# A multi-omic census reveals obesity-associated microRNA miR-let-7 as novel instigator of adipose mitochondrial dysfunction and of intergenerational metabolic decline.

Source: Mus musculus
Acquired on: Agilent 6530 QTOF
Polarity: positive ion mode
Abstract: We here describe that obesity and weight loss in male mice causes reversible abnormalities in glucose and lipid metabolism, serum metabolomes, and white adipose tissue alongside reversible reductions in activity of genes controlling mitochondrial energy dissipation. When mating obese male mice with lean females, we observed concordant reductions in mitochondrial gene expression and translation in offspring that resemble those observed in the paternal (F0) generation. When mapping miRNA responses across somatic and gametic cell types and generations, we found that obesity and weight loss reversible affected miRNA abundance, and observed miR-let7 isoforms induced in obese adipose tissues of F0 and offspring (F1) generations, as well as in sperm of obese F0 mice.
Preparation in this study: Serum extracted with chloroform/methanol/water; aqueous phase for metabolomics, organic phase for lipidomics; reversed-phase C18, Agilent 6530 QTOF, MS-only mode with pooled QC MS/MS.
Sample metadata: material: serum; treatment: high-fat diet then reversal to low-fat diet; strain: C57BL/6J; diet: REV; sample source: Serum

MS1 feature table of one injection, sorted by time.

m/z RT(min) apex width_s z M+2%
176.041 1.00 3.8e3 3 - -
181.016 1.00 2.2e3 3 - -
207.144 1.00 1.5e3 4 - -
291.958 1.00 9.0e2 2 - -
563.763 1.00 8.3e2 3 - -
293.953 1.00 7.2e2 2 - -
90.055 1.00 3.7e3 3 - -
261.008 1.00 2.9e3 3 - -
212.016 1.00 1.4e3 2 - -
160.036 1.00 1.1e3 3 - -
159.054 1.00 1.1e3 3 - -
357.251 1.00 7.8e2 4 - -
445.844 1.00 6.7e2 2 - -
138.053 1.01 3.1e3 3 - -
58.066 1.01 2.5e3 3 - -
114.894 1.01 7.3e2 8 - -
115.038 1.01 4.0e3 4 - -
122.058 1.01 3.0e3 4 - -
206.041 1.01 1.2e3 2 - -
238.983 1.01 8.5e2 2 - -
782.433 1.01 7.7e2 4 - -
244.081 1.02 1.1e3 3 - -
209.021 1.02 9.2e2 5 - -
165.090 1.02 8.7e2 4 - -
518.860 1.02 7.6e2 9 - -
285.979 1.02 7.0e2 3 - -
273.048 1.03 3.6e3 4 - -
344.981 1.03 1.1e3 9 - -
126.019 1.04 1.2e3 3 - -
113.023 1.04 7.8e2 5 - -
844.581 1.04 7.3e2 6 - -
131.079 1.04 6.8e2 3 - -
366.223 1.04 2.6e3 2 - -
206.895 1.04 1.7e3 8 - -
396.207 1.04 1.6e3 2 - -
432.698 1.04 1.4e3 4 - -
382.217 1.04 1.2e3 2 - -
212.837 1.04 1.1e3 5 - -
98.986 1.04 9.0e2 5 - -
520.853 1.04 8.4e2 7 - -
